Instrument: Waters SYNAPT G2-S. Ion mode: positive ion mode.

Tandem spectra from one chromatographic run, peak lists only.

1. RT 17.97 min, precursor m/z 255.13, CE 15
> 60 %: [50.12]
25–60 %: [57.42, 118.01, 138.95, 138.95]
5–25 %: [156.96, 162.17, 166.06, 203.08, 237.77]

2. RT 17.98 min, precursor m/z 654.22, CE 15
> 60 %: [159.04, 344.50]
25–60 %: [53.08, 177.05, 200.58, 281.81, 323.26, 490.81, 529.05, 559.30]

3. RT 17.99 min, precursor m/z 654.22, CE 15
> 60 %: [53.94, 159.04]
25–60 %: [135.01, 177.06, 297.21, 590.74]
5–25 %: [198.85, 214.08, 238.28, 339.15]

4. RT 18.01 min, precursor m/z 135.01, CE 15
> 60 %: [55.24, 101.60, 113.04]
25–60 %: [74.26, 76.50, 78.98, 81.18, 108.08, 122.10, 135.01]

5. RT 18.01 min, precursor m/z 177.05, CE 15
> 60 %: [63.23, 159.04]
25–60 %: [62.60, 62.99, 78.98, 117.00, 131.01]
5–25 %: [103.02, 115.22, 134.04]

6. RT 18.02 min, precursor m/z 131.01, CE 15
> 60 %: [59.05, 59.20, 71.40, 105.00]

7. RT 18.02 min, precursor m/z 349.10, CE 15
> 60 %: [122.95, 138.95, 261.05]
25–60 %: [79.05, 156.96, 219.00, 219.01]
5–25 %: [190.97, 220.02, 287.14]

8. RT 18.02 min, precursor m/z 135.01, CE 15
> 60 %: [110.64, 122.06]
25–60 %: [97.01]

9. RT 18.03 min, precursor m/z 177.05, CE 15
> 60 %: [78.98, 129.04, 159.04]
25–60 %: [93.00, 103.02, 113.00, 117.00, 117.02, 135.01, 159.04]

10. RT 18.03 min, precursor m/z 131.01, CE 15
> 60 %: [62.99, 131.01]
25–60 %: [78.98, 100.91]

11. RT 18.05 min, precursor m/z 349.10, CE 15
> 60 %: [156.96, 162.98, 219.01, 261.05]
25–60 %: [79.05, 104.95, 122.95, 138.95, 164.96, 200.99]

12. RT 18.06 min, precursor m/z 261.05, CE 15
> 60 %: [57.87, 59.28, 66.48, 114.03]
25–60 %: [60.13, 69.17, 110.24, 147.40, 232.25, 248.17]

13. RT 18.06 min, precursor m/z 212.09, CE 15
> 60 %: [71.06, 78.98, 192.22]
25–60 %: [59.76, 113.17, 138.95, 156.96, 176.07, 183.99, 212.19]

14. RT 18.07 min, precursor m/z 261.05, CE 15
> 60 %: [79.05, 104.94, 122.95, 132.99, 138.95, 219.01, 241.19]
25–60 %: [136.08, 158.96, 247.10]

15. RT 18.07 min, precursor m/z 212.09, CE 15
> 60 %: [138.95, 198.60]
25–60 %: [78.98, 119.01, 134.02, 138.10, 153.38, 170.06, 195.11, 196.08]

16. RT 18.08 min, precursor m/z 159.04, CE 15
> 60 %: [69.56, 77.28, 81.77, 85.02, 91.04, 108.81, 115.02, 116.27, 148.26, 159.04]

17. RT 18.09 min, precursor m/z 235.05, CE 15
> 60 %: [138.95, 156.96]
25–60 %: [175.08, 191.38]
5–25 %: [78.98, 86.24, 128.99, 137.10, 138.95, 162.98]

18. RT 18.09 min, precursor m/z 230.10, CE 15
> 60 %: [109.08, 129.03, 159.04, 190.57, 199.57]
25–60 %: [62.99, 103.02, 134.99, 162.64, 220.01]

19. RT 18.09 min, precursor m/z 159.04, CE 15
> 60 %: [62.99, 86.99, 115.02, 117.00, 141.03]
25–60 %: [61.59, 98.99, 113.00, 121.52, 130.04]

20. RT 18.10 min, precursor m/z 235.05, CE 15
> 60 %: [138.95]
25–60 %: [122.96, 159.04, 164.96, 235.05]
5–25 %: [104.95, 119.09, 167.04, 177.12, 181.69]

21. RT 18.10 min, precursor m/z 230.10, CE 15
> 60 %: [93.13]
25–60 %: [78.98, 106.00, 129.04, 159.04, 160.05, 192.04, 211.15]
5–25 %: [158.09, 159.05]

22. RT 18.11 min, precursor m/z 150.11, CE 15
> 60 %: [59.01, 61.74, 72.06, 72.95, 81.99, 92.87, 99.43, 116.87, 120.05, 144.15]

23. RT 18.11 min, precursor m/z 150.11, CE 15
> 60 %: [136.55]
25–60 %: [66.82, 111.02]
5–25 %: [132.10]

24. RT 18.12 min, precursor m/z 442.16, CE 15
> 60 %: [159.04]
25–60 %: [140.62]
5–25 %: [89.45, 120.02, 131.18, 132.65, 135.01, 147.53, 272.83, 372.91]

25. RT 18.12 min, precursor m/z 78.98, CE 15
> 60 %: [60.84]

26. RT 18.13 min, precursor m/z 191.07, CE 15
> 60 %: [103.02, 130.71, 138.67]
25–60 %: [77.01, 81.86, 93.00, 97.97, 117.00, 119.01]
5–25 %: [178.22]

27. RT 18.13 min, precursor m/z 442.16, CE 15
> 60 %: [159.04]
5–25 %: [113.00, 115.02, 129.03, 135.01, 160.04, 160.31, 259.92, 271.96, 409.20]

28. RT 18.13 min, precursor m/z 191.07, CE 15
> 60 %: [93.00, 117.00, 168.43]
25–60 %: [74.01, 100.00, 104.02, 133.03, 153.89, 163.13, 164.08]

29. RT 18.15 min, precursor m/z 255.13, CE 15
> 60 %: [98.36]
25–60 %: [57.85, 69.12, 72.53, 82.93, 138.95, 155.28, 164.95, 202.08, 226.43]

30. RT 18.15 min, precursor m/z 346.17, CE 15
> 60 %: [346.17]
25–60 %: [261.05]
5–25 %: [78.98, 122.95, 137.10, 138.95, 140.96, 162.98, 219.01, 328.16]

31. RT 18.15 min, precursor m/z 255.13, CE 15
> 60 %: [138.95]
25–60 %: [92.00, 140.94, 156.96, 190.98, 193.93, 238.10]
5–25 %: [142.51, 188.37, 251.67]

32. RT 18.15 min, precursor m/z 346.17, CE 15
> 60 %: [346.17]
25–60 %: [162.99, 201.00, 219.01]
5–25 %: [151.11, 164.96, 178.98, 190.98, 261.05, 262.05]

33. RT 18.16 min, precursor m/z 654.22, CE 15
> 60 %: [59.79, 159.04, 553.46]
25–60 %: [62.56, 101.40, 133.34, 133.80, 177.05, 218.68, 523.56]

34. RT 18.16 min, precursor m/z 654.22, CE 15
> 60 %: [57.95]
25–60 %: [159.04]
5–25 %: [116.82, 162.26, 177.05, 190.18, 411.11, 481.52, 519.25, 574.44]

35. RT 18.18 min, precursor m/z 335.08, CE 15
> 60 %: [138.95]
25–60 %: [122.95, 190.98, 219.01, 261.05]
5–25 %: [156.96, 159.04, 162.98, 164.96, 180.99]

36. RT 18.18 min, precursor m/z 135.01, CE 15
> 60 %: [52.86]
25–60 %: [74.10]
5–25 %: [54.51, 54.83, 62.09, 62.99, 86.85, 97.80, 121.04, 135.01]

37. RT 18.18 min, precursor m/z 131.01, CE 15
> 60 %: [90.83, 91.60]
5–25 %: [81.95, 113.00]

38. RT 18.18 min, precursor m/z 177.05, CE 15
> 60 %: [51.07]
25–60 %: [51.14, 62.99, 117.00]
5–25 %: [78.98, 101.01, 102.94, 105.00, 115.59, 131.01]

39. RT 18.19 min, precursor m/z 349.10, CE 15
> 60 %: [219.01]
25–60 %: [57.33, 122.95, 138.95, 162.98]
5–25 %: [193.98, 201.00, 205.03, 261.05, 261.06]

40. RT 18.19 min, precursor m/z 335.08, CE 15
> 60 %: [138.95]
25–60 %: [122.95, 162.99, 219.01, 261.05]
5–25 %: [139.95, 156.96, 159.04, 164.96, 201.00]

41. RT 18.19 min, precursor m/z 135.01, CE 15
> 60 %: [53.65, 78.98]
25–60 %: [132.99]

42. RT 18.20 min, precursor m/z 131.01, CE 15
> 60 %: [96.69]
25–60 %: [113.00, 119.04]
5–25 %: [74.11, 78.98, 78.99, 96.79]

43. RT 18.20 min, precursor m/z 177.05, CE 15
> 60 %: [62.99, 117.00]
25–60 %: [78.98, 103.02, 105.00, 113.00, 159.04]
5–25 %: [86.99, 97.99, 127.02]

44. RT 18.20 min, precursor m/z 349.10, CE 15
> 60 %: [138.95, 219.01]
25–60 %: [122.96, 162.98, 217.03, 261.05]
5–25 %: [140.97, 220.01, 221.01, 316.16]

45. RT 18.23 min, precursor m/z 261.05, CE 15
> 60 %: [76.93, 95.14, 138.95, 152.82, 158.66, 178.55, 203.65, 208.63, 223.01, 258.49]

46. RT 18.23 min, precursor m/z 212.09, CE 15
> 60 %: [54.34, 60.66, 78.98, 103.84]
25–60 %: [97.56, 126.25, 159.04]
5–25 %: [98.08, 100.72, 101.62]

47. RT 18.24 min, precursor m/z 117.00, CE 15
> 60 %: [69.99, 84.15]

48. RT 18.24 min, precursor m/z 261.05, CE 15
> 60 %: [78.98, 122.95, 124.95, 201.00, 258.13]
25–60 %: [134.95, 148.11, 160.00, 176.96, 246.49]

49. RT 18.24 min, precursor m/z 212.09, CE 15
> 60 %: [56.05, 78.98, 138.95, 159.04]
25–60 %: [79.98, 117.00, 121.70, 169.26, 178.98, 194.97]

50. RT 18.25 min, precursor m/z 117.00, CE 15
> 60 %: [89.01]

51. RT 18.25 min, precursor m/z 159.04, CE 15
> 60 %: [50.49, 109.90, 143.56]
25–60 %: [70.20, 81.40, 104.38, 123.87, 141.03, 147.01, 155.65]

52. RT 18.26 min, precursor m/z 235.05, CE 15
> 60 %: [51.78, 51.94]
25–60 %: [67.52, 135.57, 138.49, 159.04]
5–25 %: [52.18, 78.98, 156.96, 217.04]

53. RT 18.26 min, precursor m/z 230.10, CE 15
> 60 %: [51.66]
25–60 %: [51.75]
5–25 %: [78.99, 109.07, 132.90, 141.04, 192.10, 214.11, 225.95]
≤ 5 %: [129.03]

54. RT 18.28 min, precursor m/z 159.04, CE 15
> 60 %: [117.00]
25–60 %: [78.99, 83.06, 85.01, 101.00, 121.06, 129.03, 141.03]
5–25 %: [142.04, 159.04]

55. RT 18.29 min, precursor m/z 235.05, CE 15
> 60 %: [138.95, 164.96]
25–60 %: [78.99, 138.95, 156.96, 157.96, 176.14, 182.12, 201.00, 201.19]

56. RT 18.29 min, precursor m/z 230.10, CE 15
> 60 %: [78.98, 117.00, 131.01]
25–60 %: [80.05, 140.95, 156.03, 159.04, 161.02, 172.08, 173.07]

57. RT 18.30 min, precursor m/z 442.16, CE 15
> 60 %: [159.04]
25–60 %: [50.45, 69.76, 75.48, 142.11, 284.81, 320.13]
5–25 %: [50.42, 116.64, 350.16]

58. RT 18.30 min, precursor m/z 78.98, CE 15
> 60 %: [60.95]
25–60 %: [77.21]

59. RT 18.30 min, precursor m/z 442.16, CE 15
> 60 %: [159.04]
5–25 %: [116.17, 117.00, 127.02, 129.03, 135.01, 137.09, 159.25, 177.05, 437.48]

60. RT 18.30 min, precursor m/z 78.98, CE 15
> 60 %: [61.65]

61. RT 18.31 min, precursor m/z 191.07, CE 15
> 60 %: [51.96, 52.67, 54.86, 55.56, 56.90, 63.23, 84.87, 98.59, 101.49, 115.69]

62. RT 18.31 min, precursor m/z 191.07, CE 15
> 60 %: [103.02, 147.09, 149.03]
25–60 %: [64.95, 83.92, 91.32, 102.00, 131.01, 133.47, 188.94]

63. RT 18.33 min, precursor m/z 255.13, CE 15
> 60 %: [80.36, 138.95, 143.51, 159.10, 162.35]
25–60 %: [56.02, 65.00, 115.52, 156.96, 169.79]

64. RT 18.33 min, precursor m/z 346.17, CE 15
> 60 %: [346.16]
25–60 %: [219.01]
5–25 %: [70.40, 122.96, 151.11, 162.98, 190.97, 201.00, 261.06, 262.05]

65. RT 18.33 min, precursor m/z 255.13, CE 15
> 60 %: [138.95]
25–60 %: [116.07, 144.39, 238.10]
5–25 %: [127.51, 147.04, 157.95, 196.04, 196.97, 202.08]

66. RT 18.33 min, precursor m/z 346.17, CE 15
> 60 %: [346.17]
25–60 %: [122.96, 138.95, 261.05]
5–25 %: [97.07, 104.94, 136.97, 165.12, 190.98, 219.01]

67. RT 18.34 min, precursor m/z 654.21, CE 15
> 60 %: [53.93, 157.40, 177.05]
25–60 %: [65.88, 83.58, 98.02, 191.30, 356.68, 515.53, 569.32]

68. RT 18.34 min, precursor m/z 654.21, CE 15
> 60 %: [159.05]
25–60 %: [77.60, 131.59, 135.01, 177.06, 348.59, 365.58, 388.79, 464.38, 599.76]

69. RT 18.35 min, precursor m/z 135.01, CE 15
> 60 %: [117.00, 135.01]
25–60 %: [61.50, 78.99, 113.21]
5–25 %: [62.99, 105.00, 124.06]

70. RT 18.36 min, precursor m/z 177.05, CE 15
> 60 %: [117.00, 153.27, 159.04, 161.85]
25–60 %: [78.98, 105.00]
5–25 %: [115.00, 129.03, 135.08, 160.05]

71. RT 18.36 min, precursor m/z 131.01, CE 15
> 60 %: [60.41]
25–60 %: [51.38, 89.01, 91.05]

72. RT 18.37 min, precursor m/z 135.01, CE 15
> 60 %: [71.07]
25–60 %: [105.00]

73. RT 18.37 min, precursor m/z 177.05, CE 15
> 60 %: [78.98]
25–60 %: [61.47, 93.00, 113.00, 117.00, 135.01, 136.08, 159.04]
5–25 %: [61.13, 85.01]

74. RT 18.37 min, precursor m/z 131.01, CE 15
> 60 %: [62.99, 113.00, 131.01]

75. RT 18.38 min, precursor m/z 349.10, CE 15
> 60 %: [138.95, 164.96, 219.01]
25–60 %: [108.29, 122.95, 144.41, 162.99, 201.00, 261.05, 327.13]

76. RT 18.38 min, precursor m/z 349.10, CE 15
> 60 %: [122.95, 138.95]
25–60 %: [140.96, 168.11, 176.96, 202.01, 202.99, 219.00, 261.05, 262.06]

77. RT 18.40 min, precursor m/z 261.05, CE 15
> 60 %: [58.59, 103.49]
25–60 %: [54.68, 55.43, 60.74, 72.13, 103.84, 117.21, 118.17, 147.03]

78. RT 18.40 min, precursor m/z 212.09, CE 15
> 60 %: [61.02]
25–60 %: [51.05]
5–25 %: [110.08, 111.09, 119.06, 124.08, 126.36, 130.13, 147.04, 184.25]

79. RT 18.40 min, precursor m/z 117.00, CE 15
> 60 %: [73.52]

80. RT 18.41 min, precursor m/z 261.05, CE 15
> 60 %: [55.35]
25–60 %: [138.95, 141.03, 164.97, 221.08]
5–25 %: [164.99, 183.99, 190.98, 218.01, 223.98]

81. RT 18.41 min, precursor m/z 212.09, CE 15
> 60 %: [78.98, 102.04, 138.95, 194.97, 198.16]
25–60 %: [103.02, 126.07, 168.14, 170.30, 176.07]

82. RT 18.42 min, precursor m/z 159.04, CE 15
> 60 %: [79.08, 91.28, 101.00, 113.00, 113.54, 124.65, 128.22, 140.34, 147.52, 150.36]

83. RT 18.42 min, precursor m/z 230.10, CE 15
> 60 %: [51.77, 62.54]
25–60 %: [94.99, 115.02, 144.89, 148.09, 148.94, 149.10, 159.04, 185.34]

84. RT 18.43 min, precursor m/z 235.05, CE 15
> 60 %: [138.95]
25–60 %: [81.08, 131.01, 194.97]
5–25 %: [69.66, 119.07, 122.96, 164.97, 182.15, 195.08]

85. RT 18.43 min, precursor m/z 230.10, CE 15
> 60 %: [62.99, 72.63, 92.57, 135.01, 159.04, 202.07]
25–60 %: [111.02, 161.04, 186.06, 215.08]

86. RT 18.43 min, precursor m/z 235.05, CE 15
> 60 %: [138.95]
25–60 %: [156.96, 164.96]
5–25 %: [93.07, 113.00, 113.98, 131.01, 190.98, 208.08, 235.05]

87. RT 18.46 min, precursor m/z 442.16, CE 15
> 60 %: [159.04]
25–60 %: [84.14]
5–25 %: [117.00, 152.28, 173.29, 179.88, 279.47, 355.85, 408.78, 416.65]

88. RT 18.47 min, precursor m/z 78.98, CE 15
> 60 %: [62.68, 66.75]
25–60 %: [54.54, 54.59]

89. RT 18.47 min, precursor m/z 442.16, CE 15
> 60 %: [159.04]
25–60 %: [76.45, 135.01, 177.05]
5–25 %: [69.11, 117.00, 132.02, 154.10, 305.31, 418.50]

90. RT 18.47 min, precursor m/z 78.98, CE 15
> 60 %: [69.87]
25–60 %: [64.94]

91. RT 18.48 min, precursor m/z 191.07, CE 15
> 60 %: [66.83, 67.72, 86.48, 89.27, 116.39]
25–60 %: [57.00, 72.18, 83.85, 108.66, 115.83]

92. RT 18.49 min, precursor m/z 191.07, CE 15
> 60 %: [79.26]
25–60 %: [64.86, 100.69, 103.02, 108.85, 119.01, 133.03, 137.63, 177.01, 179.31]

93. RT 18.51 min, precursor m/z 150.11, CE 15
> 60 %: [88.08, 106.09]

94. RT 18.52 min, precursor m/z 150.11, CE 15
> 60 %: [109.07, 111.02, 124.09]
25–60 %: [95.05]

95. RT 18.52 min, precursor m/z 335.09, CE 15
> 60 %: [138.95, 261.05]
25–60 %: [156.96, 219.01]
5–25 %: [122.95, 162.99, 164.96, 180.99, 190.98, 202.98]

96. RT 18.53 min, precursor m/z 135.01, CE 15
> 60 %: [76.08, 135.01]
25–60 %: [63.25]
5–25 %: [82.59, 100.40]

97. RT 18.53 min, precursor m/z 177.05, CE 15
> 60 %: [131.05, 135.01]
25–60 %: [86.83, 105.00, 111.03, 113.00, 120.99, 129.04, 131.02, 159.04]

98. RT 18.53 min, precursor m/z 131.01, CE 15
> 60 %: [89.25]

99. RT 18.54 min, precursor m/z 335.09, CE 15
> 60 %: [138.95]
25–60 %: [122.95, 159.04, 194.97, 201.00, 219.01, 261.05]
5–25 %: [156.96, 190.98, 202.97]

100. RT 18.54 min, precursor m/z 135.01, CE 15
> 60 %: [62.99, 109.07, 127.42, 135.01]
